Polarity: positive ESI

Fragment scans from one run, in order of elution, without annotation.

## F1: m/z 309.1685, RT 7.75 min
peaks = [(155.1063,100),(113.0958,63),(95.0852,46),(291.1583,42),(97.0647,41),(309.1683,40),(121.0646,38),(231.1375,36),(109.1011,32),(119.0853,31),(93.0697,30),(249.1475,29),(245.1531,28),(277.1425,28),(149.0960,27),(171.1164,26),(217.1218,26),(107.0854,26)]

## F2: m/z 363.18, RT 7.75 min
peaks = [(363.1780,100),(345.1688,61),(299.1633,42),(317.1742,40),(327.1582,34),(285.1480,34),(345.2059,31),(119.0854,30),(105.0697,29),(107.0852,28),(257.1534,27),(171.1164,27),(109.1010,27),(133.1009,26),(157.1009,24),(173.0953,24),(327.1950,24),(161.0957,24)]

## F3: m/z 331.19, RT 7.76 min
peaks = [(331.1884,100),(313.1789,18),(285.1844,12),(313.1424,11),(119.0855,10),(107.0854,9),(157.1007,9),(177.0895,9),(183.1163,8),(136.0755,8),(211.1116,8),(285.1478,7),(295.1691,7),(145.1006,7),(159.1165,7),(271.1683,7),(105.0698,7),(161.0957,7)]

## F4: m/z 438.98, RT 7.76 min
peaks = [(144.9871,100),(146.9843,49),(113.0595,24),(182.9605,13),(148.9731,10),(109.0105,7),(180.9639,6),(110.0184,6),(186.9974,5),(327.0021,5),(98.9575,5),(113.0154,3),(96.9606,3),(101.0151,3),(85.0106,3),(119.0853,3),(109.0645,3),(95.0488,3)]

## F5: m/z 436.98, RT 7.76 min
peaks = [(144.9872,100),(113.0595,17),(180.9637,11),(146.9761,11),(96.9606,6),(109.0104,6),(325.0055,4),(186.9977,4),(101.0153,3),(110.0183,3),(119.0856,3),(107.0852,3),(109.0649,3),(121.1012,3),(145.1005,3),(113.0153,3),(95.0489,2),(95.0853,2)]

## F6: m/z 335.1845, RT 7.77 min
peaks = [(335.1838,100),(317.1735,65),(271.1684,43),(299.1631,39),(317.1373,37),(119.0852,35),(289.1785,35),(107.0851,33),(159.1162,33),(187.1116,33),(257.1529,32),(133.1010,32),(145.1011,31),(95.0853,30),(157.1007,30),(123.0801,28),(83.0490,28),(109.0646,28)]

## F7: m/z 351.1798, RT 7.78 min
peaks = [(351.1791,100),(333.1694,72),(287.1639,60),(277.1404,56),(273.1484,44),(107.0854,40),(145.1009,38),(109.0646,37),(334.1715,35),(119.0855,35),(95.0855,35),(135.0804,34),(305.1738,34),(315.1580,34),(121.1011,33),(319.1532,33),(133.1010,31),(81.0699,31)]

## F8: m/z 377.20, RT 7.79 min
peaks = [(377.1944,100),(359.1842,43),(313.1788,36),(107.0852,34),(109.0646,28),(341.1744,27),(211.1115,27),(299.1632,26),(157.1010,26),(119.0853,25),(171.1168,25),(105.0698,25),(173.0962,24),(161.0959,24),(133.1009,23),(135.0804,23),(121.1014,22),(271.1686,21)]

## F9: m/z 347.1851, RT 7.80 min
peaks = [(347.1840,100),(329.1742,48),(301.1788,27),(193.0857,25),(283.1685,21),(311.1631,19),(287.1636,19),(269.1519,17),(119.0852,16),(145.1012,16),(93.0698,16),(171.1165,15),(149.0960,15),(157.1013,15),(107.0853,15),(147.0804,15),(151.0752,14),(199.1118,14)]

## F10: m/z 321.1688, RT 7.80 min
peaks = [(321.1680,100),(303.1582,62),(257.1531,41),(275.1632,31),(243.1373,29),(285.1478,29),(145.1010,26),(261.1478,24),(215.1427,24),(95.0853,23),(159.1167,23),(119.0853,23),(157.1010,23),(304.1622,22),(107.0854,22),(303.1941,21),(175.1111,21),(173.0960,21)]

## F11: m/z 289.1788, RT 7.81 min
peaks = [(151.0751,100),(109.0646,60),(289.1790,59),(109.1010,26),(271.1689,24),(95.0489,21),(187.1116,14),(229.1584,13),(231.1373,12),(137.0956,12),(173.0957,12),(135.0800,12),(107.0852,11),(243.1365,11),(185.1325,11),(145.1008,11),(271.1324,11),(229.1219,11)]

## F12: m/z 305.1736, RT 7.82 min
peaks = [(305.1736,100),(287.1635,58),(245.1529,38),(259.1682,32),(159.1165,23),(157.1010,22),(151.0750,22),(227.1424,22),(135.0799,21),(241.1579,20),(269.1531,20),(121.1010,18),(145.1009,18),(119.0851,17),(107.0855,17),(199.1115,16),(93.0697,16),(161.0957,15)]

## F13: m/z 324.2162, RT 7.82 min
peaks = [(151.0752,100),(109.1011,80),(109.0647,49),(289.1791,32),(307.1895,14),(307.1530,12),(231.1376,8),(95.0490,7),(271.1685,7),(121.1012,7),(324.2169,7),(289.1434,6),(137.0959,6),(261.1479,5),(155.1060,5),(133.1009,5),(243.1737,5),(203.1430,5)]

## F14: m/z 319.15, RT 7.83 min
peaks = [(319.1526,100),(301.1788,38),(283.1687,29),(301.1426,27),(223.1479,23),(171.1163,22),(273.1474,21),(145.1012,20),(119.0853,20),(121.0645,20),(107.0852,19),(255.1373,19),(273.1830,18),(213.1264,18),(157.1011,17),(135.0802,17),(151.0751,16),(95.0854,16)]

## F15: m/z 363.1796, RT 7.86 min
peaks = [(363.1783,100),(345.1689,51),(299.1635,34),(285.1479,31),(327.1580,29),(107.0853,24),(95.0854,24),(171.1166,24),(93.0698,24),(145.1010,23),(201.1270,22),(243.1372,22),(271.1685,22),(197.1326,22),(83.0492,21),(345.2056,21),(119.0854,20),(173.0958,20)]

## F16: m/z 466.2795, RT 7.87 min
peaks = [(448.2689,100),(466.2802,65),(102.0548,15),(84.0444,10),(234.1485,10),(142.0861,9),(124.0754,8),(222.1484,6),(119.0853,5),(125.0595,4),(431.2042,3),(128.0703,3),(107.0854,3),(81.0699,3),(85.0647,3),(95.0490,2),(133.1009,2),(430.2580,2)]

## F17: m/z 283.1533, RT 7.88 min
peaks = [(125.0959,100),(223.1325,80),(107.0854,50),(181.1220,43),(205.1222,32),(149.0596,31),(141.0545,27),(85.0284,23),(209.0805,21),(83.0855,18),(139.0751,17),(145.1010,16),(191.1065,15),(187.1115,15),(165.0908,14),(109.0647,12),(121.1010,11),(223.0990,10)]

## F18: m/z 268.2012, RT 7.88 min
peaks = [(186.1598,100),(142.0973,46),(83.0491,46),(268.2018,17),(86.0348,3)]

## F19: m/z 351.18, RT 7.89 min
peaks = [(351.1780,100),(333.1689,76),(287.1638,57),(273.1479,51),(315.1578,50),(119.0854,49),(145.1011,48),(319.1531,48),(121.1010,47),(109.0646,44),(107.0854,44),(95.0852,44),(231.1370,42),(315.1947,42),(305.1739,40),(135.0802,39),(93.0698,39),(173.1318,38)]

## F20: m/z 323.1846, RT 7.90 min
peaks = [(305.1741,100),(323.1844,87),(259.1693,66),(287.1634,65),(245.1526,51),(145.1012,49),(175.1116,47),(107.0854,47),(119.0852,45),(121.1010,44),(157.1009,43),(171.1167,43),(135.0802,42),(109.0647,41),(161.0958,41),(217.1217,41),(95.0854,41),(159.1164,40)]

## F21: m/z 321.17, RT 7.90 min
peaks = [(321.1677,100),(303.1581,38),(275.1636,27),(257.1533,23),(261.1480,21),(243.1370,20),(109.1011,19),(107.0854,18),(159.1167,18),(119.0854,17),(145.1012,17),(285.1479,17),(215.1425,17),(157.1010,15),(133.1009,14),(201.1273,14),(105.0696,13),(161.0956,13)]

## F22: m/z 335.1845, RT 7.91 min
peaks = [(335.1841,100),(317.1740,58),(317.2111,51),(233.1170,39),(271.1682,39),(299.1997,36),(289.1788,35),(299.1635,33),(145.1009,32),(159.1167,31),(95.0854,29),(107.0854,28),(119.0852,28),(97.0283,28),(133.1007,27),(81.0699,27),(109.0647,26),(173.0958,25)]

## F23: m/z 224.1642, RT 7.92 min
peaks = [(224.1642,100),(206.1536,72),(164.1067,23),(178.1223,5),(152.1066,4),(163.0989,4),(150.0909,3),(136.0755,2),(180.1380,2),(148.0753,2),(124.0755,1),(178.1581,1),(107.0853,1),(162.0910,1),(95.0854,1),(93.0697,1),(135.1163,1),(136.1118,1)]

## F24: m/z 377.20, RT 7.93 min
peaks = [(377.1945,100),(313.1804,48),(359.1844,41),(341.1741,27),(119.0852,24),(95.0854,23),(299.1636,22),(93.0698,22),(107.0856,21),(157.1011,21),(109.0645,21),(345.1688,21),(105.0697,21),(171.1162,21),(131.0855,20),(295.2029,20),(271.1686,19),(173.0957,19)]

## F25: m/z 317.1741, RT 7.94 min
peaks = [(317.1740,100),(299.1632,36),(271.1684,26),(119.0853,20),(105.0697,17),(157.1007,17),(257.1540,17),(183.1167,16),(107.0853,15),(299.1993,15),(93.0697,15),(239.1427,14),(95.0855,14),(281.1534,14),(215.1079,13),(211.1124,13),(253.1590,13),(159.1164,13)]

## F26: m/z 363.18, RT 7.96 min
peaks = [(363.1785,100),(345.1689,49),(299.1634,34),(345.2063,30),(107.0853,29),(285.1479,28),(317.1740,28),(331.1530,27),(271.1680,27),(95.0853,25),(145.1013,25),(133.1009,25),(119.0854,25),(121.1010,24),(105.0697,24),(149.0960,23),(93.0697,23),(327.1584,23)]

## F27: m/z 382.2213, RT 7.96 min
peaks = [(347.1848,100),(365.1963,57),(301.1784,30),(319.1896,29),(273.1843,21),(291.1943,18),(329.1736,15),(283.1682,14),(333.1690,14),(147.1164,13),(347.1477,11),(287.1638,11),(255.1738,9),(365.1572,9),(125.0596,9),(245.1162,9),(81.0699,8),(217.1223,8)]

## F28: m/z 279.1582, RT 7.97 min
peaks = [(261.1478,100),(279.1592,98),(233.1532,65),(219.1378,50),(159.1167,42),(149.0231,41),(119.0854,32),(173.1321,32),(173.0959,31),(247.1322,31),(133.1011,31),(201.1272,30),(145.1009,30),(159.0803,28),(177.0904,28),(219.1012,27),(109.1010,27),(187.1116,26)]

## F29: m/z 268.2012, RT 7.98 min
peaks = [(186.1597,100),(83.0491,39),(142.0972,36),(268.2014,16)]

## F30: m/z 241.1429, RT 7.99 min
peaks = [(135.1165,100),(121.1010,97),(241.1423,61),(163.1115,58),(205.1220,54),(181.1219,49),(223.1323,41),(125.0959,38),(107.0853,34),(177.1272,26),(145.1009,21),(119.0853,19),(165.0907,15),(159.1166,15),(95.0854,14),(123.0803,14),(153.1270,13),(133.1009,12)]

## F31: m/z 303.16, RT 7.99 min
peaks = [(303.1582,100),(285.1480,40),(257.1533,34),(285.1843,34),(243.1372,29),(159.1166,25),(107.0853,20),(157.1012,20),(197.1324,20),(201.1271,20),(145.1012,19),(225.1274,19),(173.0962,19),(183.1168,18),(169.1008,18),(175.1116,17),(105.0697,17),(261.1482,17)]

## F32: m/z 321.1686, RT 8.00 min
peaks = [(321.1684,100),(303.1584,59),(261.1481,37),(257.1532,35),(243.1374,30),(107.0854,29),(275.1638,29),(285.1842,29),(157.1010,29),(285.1478,28),(303.1951,28),(173.0961,27),(133.1009,27),(145.1010,26),(187.1114,25),(109.0646,25),(121.1009,24),(159.1169,24)]

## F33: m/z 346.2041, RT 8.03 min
peaks = [(176.0737,100),(194.0842,65),(346.2044,46),(298.2004,41),(110.0599,31),(158.0632,29),(328.1932,22),(128.0703,19),(159.0471,8),(135.1165,6),(280.1902,4),(107.0853,4),(129.0544,4),(93.0697,4),(117.0365,3),(111.0440,3),(329.1746,3),(82.0652,2)]

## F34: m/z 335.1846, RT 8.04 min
peaks = [(335.1836,100),(317.1740,65),(243.0647,58),(254.1095,47),(271.1685,42),(119.0853,40),(107.0853,35),(299.1634,35),(289.1780,34),(159.1164,33),(257.1531,32),(95.0853,31),(133.1012,31),(93.0697,29),(157.1009,28),(317.2119,28),(147.1164,28),(105.0698,28)]

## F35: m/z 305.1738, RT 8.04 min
peaks = [(305.1735,100),(287.1635,41),(259.1688,29),(109.0648,25),(185.0961,22),(245.1533,21),(157.1014,20),(159.1167,19),(145.1009,16),(269.1530,16),(227.1425,16),(171.1167,15),(133.1012,15),(107.0854,15),(245.1163,15),(161.0959,15),(119.0853,14),(203.1061,14)]

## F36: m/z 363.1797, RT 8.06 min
peaks = [(363.1780,100),(345.1689,81),(157.1010,31),(299.1634,29),(303.1584,29),(285.1479,28),(327.1584,28),(109.0648,27),(119.0856,25),(121.1010,25),(107.0852,24),(161.0961,24),(317.1742,24),(145.1013,24),(257.1536,24),(123.0804,23),(271.1686,23),(133.1012,23)]

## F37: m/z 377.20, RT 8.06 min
peaks = [(377.1945,100),(313.1807,54),(359.1843,50),(81.0699,47),(107.0854,37),(119.0854,32),(121.1010,28),(93.0699,27),(295.7037,26),(295.2020,26),(95.0853,26),(109.1007,26),(327.1588,25),(159.1163,24),(95.0491,24),(271.1691,24),(331.1900,23),(105.0698,23)]

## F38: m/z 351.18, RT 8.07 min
peaks = [(351.1788,100),(333.1681,70),(159.1167,43),(107.0855,43),(315.1578,41),(121.1009,41),(123.0801,41),(287.1635,39),(333.2053,39),(145.1005,39),(133.1008,38),(273.1480,38),(319.1533,37),(119.0854,37),(93.0697,36),(109.0646,35),(231.1370,34),(149.0961,34)]

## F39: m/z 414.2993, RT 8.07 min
peaks = [(414.3000,100),(96.0806,96),(396.2893,16),(98.0963,7),(95.0490,6),(320.2576,6),(81.0573,6),(93.0697,5),(365.1592,5),(107.0852,4),(109.0648,4),(95.0854,4),(119.0853,4),(319.1527,4),(126.0913,4),(79.0544,4),(94.0650,4),(347.1483,4)]

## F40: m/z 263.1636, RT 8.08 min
peaks = [(263.1633,100),(245.1529,18),(161.0958,12),(189.0908,12),(147.0801,12),(203.1428,12),(203.1065,11),(207.1014,10),(157.1011,10),(133.1010,10),(245.1166,9),(159.1168,9),(119.0853,9),(217.1226,7),(175.1113,7),(143.0854,7),(217.1581,7),(107.0855,7)]

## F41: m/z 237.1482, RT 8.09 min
peaks = [(177.1271,100),(205.1221,96),(237.1478,20),(121.0646,18),(109.1011,14),(219.1374,13),(177.0912,13),(159.1167,13),(163.1116,12),(107.0854,9),(121.1010,9),(135.0803,9),(135.1166,9),(191.1427,8),(109.0647,8),(131.0853,7),(119.0854,7),(149.0961,7)]

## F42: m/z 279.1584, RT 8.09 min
peaks = [(279.1580,100),(155.1064,86),(261.1474,75),(219.1372,55),(233.1536,51),(159.1164,38),(149.0234,38),(177.0910,36),(173.1322,33),(201.1272,32),(113.0958,29),(145.1009,29),(219.1017,28),(95.0853,28),(159.0803,26),(261.1058,26),(119.0853,26),(133.1009,25)]

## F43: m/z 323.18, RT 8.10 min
peaks = [(323.1843,100),(305.1743,98),(245.1528,58),(161.0957,58),(287.1633,56),(107.0855,53),(259.1694,51),(133.1009,48),(231.1014,47),(109.0646,47),(145.1008,46),(203.1065,46),(121.1010,45),(109.1009,44),(85.0647,43),(189.0909,43),(277.1797,42),(263.1631,42)]

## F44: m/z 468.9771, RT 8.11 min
peaks = [(468.9771,100),(174.0673,28),(169.0129,14),(175.0750,9),(168.0052,3),(186.0155,2),(326.9507,2),(300.9708,1),(146.0725,1),(341.0641,1),(324.0605,1),(342.0737,1),(131.0486,1),(81.0698,1),(327.0506,1),(95.0850,1),(145.0647,1),(93.0695,1)]

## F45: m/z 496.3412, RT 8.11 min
peaks = [(496.3422,100),(182.1537,93),(222.1854,12),(478.3318,11),(195.1612,10),(354.2789,9),(369.3008,7),(368.2932,6),(154.1226,6),(127.0989,5),(262.2164,5),(208.1696,5),(105.0697,5),(107.0855,4),(93.0698,4),(180.1389,4),(119.0857,4),(121.1012,4)]

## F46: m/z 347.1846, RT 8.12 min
peaks = [(347.1839,100),(329.1741,52),(301.1788,29),(311.1637,24),(283.1684,22),(269.1532,22),(145.1010,20),(171.1163,20),(157.1010,20),(119.0852,19),(287.1635,18),(107.0856,18),(95.0854,17),(159.1165,17),(109.0645,16),(131.0851,16),(133.1006,16),(135.0804,16)]

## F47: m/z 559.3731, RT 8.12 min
peaks = [(559.3761,100),(541.3615,28),(93.0699,3),(95.0491,3),(133.1013,3),(541.2726,2),(81.0702,2),(123.0804,2),(83.0491,2),(107.0855,2),(137.0957,2),(135.1173,2),(95.0856,2),(173.0955,2),(143.0857,2),(121.1012,2),(171.1168,2),(109.0642,2)]

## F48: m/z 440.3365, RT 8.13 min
peaks = [(440.3367,100),(366.3002,13),(137.0959,12),(95.0853,10),(107.0854,10),(109.1009,9),(391.1725,9),(348.2894,8),(422.3275,8),(81.0698,8),(119.0853,7),(105.0696,7),(405.1863,7),(373.1645,7),(133.1013,7),(121.1011,6),(93.0699,6),(173.1325,6)]

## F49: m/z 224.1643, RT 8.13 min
peaks = [(224.1642,100),(206.1536,74),(164.1066,24),(138.0910,8),(178.1221,5),(152.1067,4),(163.0989,4),(110.0599,3),(150.0909,3),(136.0755,2),(180.1378,2),(148.0750,1),(178.1582,1),(124.0754,1),(110.0962,1),(141.9584,1),(107.0854,1),(93.0698,1)]

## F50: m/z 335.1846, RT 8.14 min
peaks = [(335.1835,100),(317.1742,57),(271.1689,32),(107.0852,31),(275.1635,31),(317.2113,30),(303.1582,30),(119.0853,29),(95.0853,29),(171.1168,29),(299.1633,29),(123.0802,28),(215.1070,28),(289.1790,27),(173.0955,27),(149.0959,26),(157.1012,26),(121.1010,26)]

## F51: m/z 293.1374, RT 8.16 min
peaks = [(293.1375,100),(261.1117,96),(215.1064,81),(243.1008,80),(233.1165,78),(275.1636,56),(187.1112,47),(275.1275,42),(237.1118,38),(201.0902,37),(159.1166,37),(173.0958,36),(205.1216,35),(109.0645,35),(141.0543,34),(219.1376,34),(145.1008,32),(95.0853,32)]

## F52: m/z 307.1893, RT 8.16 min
peaks = [(155.1063,100),(289.1789,77),(307.1890,75),(113.0959,61),(95.0853,35),(271.1686,35),(97.0647,33),(159.1162,29),(107.0854,29),(109.0646,29),(145.1012,28),(229.1582,26),(187.1115,26),(247.1319,24),(119.0855,24),(289.1429,23),(261.1835,23),(121.1009,23)]

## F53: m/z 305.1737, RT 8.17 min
peaks = [(305.1736,100),(287.1635,56),(259.1689,30),(245.1529,26),(159.1166,22),(171.1168,20),(269.1532,19),(187.1116,18),(151.0751,18),(227.1424,18),(203.1057,17),(119.0852,17),(157.1012,17),(145.1012,17),(107.0853,16),(95.0854,15),(185.1324,15),(133.1009,14)]

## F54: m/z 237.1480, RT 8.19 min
peaks = [(219.1378,100),(191.1428,90),(237.1475,87),(179.1064,45),(177.1270,44),(195.1374,38),(177.0910,36),(159.1166,34),(107.0855,32),(149.1322,30),(173.1321,29),(149.0958,29),(121.1008,27),(161.0958,24),(135.0801,24),(133.1010,23),(83.0492,23),(109.1011,23)]

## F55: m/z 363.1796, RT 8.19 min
peaks = [(363.1779,100),(345.1692,49),(299.1635,40),(317.1738,33),(119.0852,29),(107.0854,28),(303.8968,27),(285.1481,25),(157.1010,25),(257.1531,24),(173.0957,23),(303.1577,23),(145.1006,23),(93.0697,22),(109.0646,22),(123.0803,21),(271.1685,21),(133.1010,20)]

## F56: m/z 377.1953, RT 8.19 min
peaks = [(377.1940,100),(359.1842,53),(313.1798,43),(299.1635,35),(345.1685,34),(119.0852,32),(93.0697,30),(107.0854,26),(171.1163,25),(271.1689,24),(109.0646,24),(341.1736,24),(109.1013,23),(145.1011,23),(161.0957,23),(149.0954,23),(81.0698,23),(331.1896,22)]

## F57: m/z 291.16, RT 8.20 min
peaks = [(291.1575,100),(273.1481,39),(231.1375,39),(273.1840,38),(245.1532,37),(189.1272,33),(171.1166,31),(107.0854,28),(157.1012,28),(135.0801,26),(213.1271,26),(145.1007,24),(119.0854,24),(185.1321,23),(159.1164,23),(133.1010,21),(95.0853,20),(149.0959,20)]

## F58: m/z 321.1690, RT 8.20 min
peaks = [(321.1682,100),(303.1582,52),(261.1481,37),(275.1636,35),(303.1946,34),(107.0853,31),(257.1532,30),(243.1371,28),(159.1166,27),(145.1007,26),(109.0646,25),(173.1325,25),(133.1010,24),(201.1268,24),(285.1483,24),(289.1427,23),(119.0853,23),(151.0748,23)]

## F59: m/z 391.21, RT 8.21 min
peaks = [(149.0231,100),(391.2110,64),(373.2000,32),(107.0855,18),(95.0853,17),(133.1009,17),(355.1904,17),(327.1942,16),(93.0697,16),(119.0855,16),(157.1006,15),(81.0699,15),(131.0853,15),(109.0648,14),(161.0958,14),(159.1164,14),(135.0800,13),(105.0699,13)]

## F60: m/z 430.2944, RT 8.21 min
peaks = [(430.2943,100),(96.0806,91),(112.0755,87),(109.0646,17),(95.0490,15),(93.0697,14),(81.0335,12),(121.0646,12),(107.0853,12),(124.0755,10),(121.1009,10),(119.0853,9),(109.1010,9),(81.0699,9),(126.0912,8),(95.0853,8),(105.0696,7),(94.0650,7)]

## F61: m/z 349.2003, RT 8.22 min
peaks = [(349.1999,100),(331.1894,69),(313.1783,42),(157.1008,35),(187.1117,33),(107.0853,32),(171.1160,32),(331.1528,32),(285.1840,30),(109.0645,29),(119.0851,27),(105.0696,27),(121.1008,27),(271.1680,26),(109.1010,26),(123.0800,26),(159.1170,25),(145.1007,25)]

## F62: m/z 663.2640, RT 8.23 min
peaks = [(491.3621,100),(663.2633,75),(619.2742,64),(214.1585,53),(229.1821,20),(256.2052,14),(342.2784,6),(473.3509,4),(228.1751,3),(489.3468,3),(284.2370,3),(216.1745,2),(230.1907,2),(475.3667,1),(242.1901,1),(356.2955,1),(298.2526,1),(201.1502,1)]

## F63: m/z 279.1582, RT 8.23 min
peaks = [(279.1586,100),(261.1478,66),(233.1529,53),(97.0646,42),(219.1373,40),(187.1111,38),(149.0233,37),(159.1166,36),(173.1317,33),(261.2062,30),(247.1317,30),(145.1011,29),(119.0852,29),(205.1222,29),(201.1268,28),(215.1428,27),(105.0699,27),(93.0697,26)]

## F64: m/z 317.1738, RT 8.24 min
peaks = [(317.1736,100),(299.1633,40),(271.1689,28),(161.0957,27),(257.1526,21),(171.1164,17),(81.0699,16),(299.1992,16),(107.0853,15),(159.1163,15),(173.0959,15),(123.0801,14),(93.0698,13),(239.1431,13),(121.1008,13),(145.1008,13),(211.1476,13),(183.1167,13)]

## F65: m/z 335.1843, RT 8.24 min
peaks = [(335.1836,100),(303.1583,58),(317.1735,55),(257.1529,34),(271.1686,32),(299.1631,26),(109.1009,26),(289.1788,26),(135.0802,25),(171.1164,25),(107.0853,24),(243.1376,23),(317.2107,22),(109.0646,22),(157.1010,21),(133.1008,21),(119.0857,21),(93.0696,21)]

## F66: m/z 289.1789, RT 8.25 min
peaks = [(289.1791,100),(271.1688,76),(151.0752,26),(243.1737,24),(187.1115,23),(145.1008,20),(229.1583,20),(243.1371,19),(229.1214,19),(185.1320,18),(173.0960,18),(271.1327,18),(133.1009,17),(171.1163,17),(159.1166,16),(119.0854,16),(157.1009,16),(109.0647,16)]

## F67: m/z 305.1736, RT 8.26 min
peaks = [(305.1735,100),(287.1634,53),(259.1682,30),(151.0752,24),(245.1526,23),(159.1167,21),(119.0854,20),(286.6988,19),(107.0854,19),(109.0647,19),(157.1008,19),(287.2002,19),(269.1531,18),(171.1164,18),(145.1011,16),(227.1433,16),(286.1984,15),(199.1116,15)]

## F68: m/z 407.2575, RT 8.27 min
peaks = [(407.2542,100),(95.0490,39),(93.0698,36),(119.0853,33),(157.1009,32),(95.0852,30),(107.0853,30),(109.0646,30),(121.1009,28),(171.1167,28),(139.0500,27),(133.1009,27),(105.0695,26),(159.1155,26),(81.0699,26),(145.1007,25),(161.0956,25),(151.0751,24)]

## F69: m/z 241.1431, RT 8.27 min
peaks = [(121.1010,100),(135.1166,95),(241.1420,59),(163.1115,57),(205.1220,56),(125.0959,42),(223.1323,42),(107.0853,38),(181.1219,36),(177.1270,23),(119.0853,20),(145.1011,19),(159.1166,18),(123.0801,17),(95.0854,16),(181.0862,15),(165.0907,15),(93.0697,14)]

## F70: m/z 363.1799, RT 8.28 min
peaks = [(363.1774,100),(345.1685,46),(159.1163,29),(107.0853,29),(119.0854,28),(285.1492,27),(133.1009,26),(171.1166,25),(157.1010,25),(299.1636,23),(331.1536,23),(85.0648,23),(105.0699,22),(109.1011,22),(123.0799,22),(327.1578,22),(121.1011,21),(345.2062,21)]

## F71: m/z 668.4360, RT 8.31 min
peaks = [(668.4363,100),(88.0392,23),(650.4254,15),(298.2003,10),(121.1009,9),(107.0854,8),(111.0803,7),(119.0854,6),(93.0697,5),(280.1895,5),(81.0700,5),(85.0648,5),(155.1067,5),(133.1011,5),(632.4195,4),(109.1009,4),(175.1479,4),(161.0964,4)]

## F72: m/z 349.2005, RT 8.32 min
peaks = [(349.1997,100),(331.1897,89),(313.1788,57),(107.0853,35),(133.1008,33),(229.1221,33),(271.1683,31),(285.1838,31),(119.0855,31),(135.0801,31),(109.1010,30),(159.1167,30),(201.1269,28),(149.0959,27),(171.1169,27),(145.1007,27),(303.1942,26),(105.0695,26)]

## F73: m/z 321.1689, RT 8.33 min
peaks = [(321.1674,100),(302.7123,42),(303.1581,33),(302.2103,32),(107.0853,27),(275.1637,27),(243.1375,26),(261.1478,25),(303.1954,22),(215.1426,21),(119.0853,21),(145.1011,21),(109.0646,20),(257.1535,19),(159.1165,19),(161.0954,17),(201.1269,17),(187.1114,17)]

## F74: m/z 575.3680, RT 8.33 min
peaks = [(575.3691,100),(557.3579,34),(539.3467,11),(110.0963,3),(105.0698,2),(98.0964,2),(177.0912,2),(81.0700,2),(121.1006,2),(521.3372,1),(95.0491,1),(93.0699,1),(161.0961,1),(179.1069,1),(99.0442,1),(112.1122,1),(557.2709,1),(119.0854,1)]
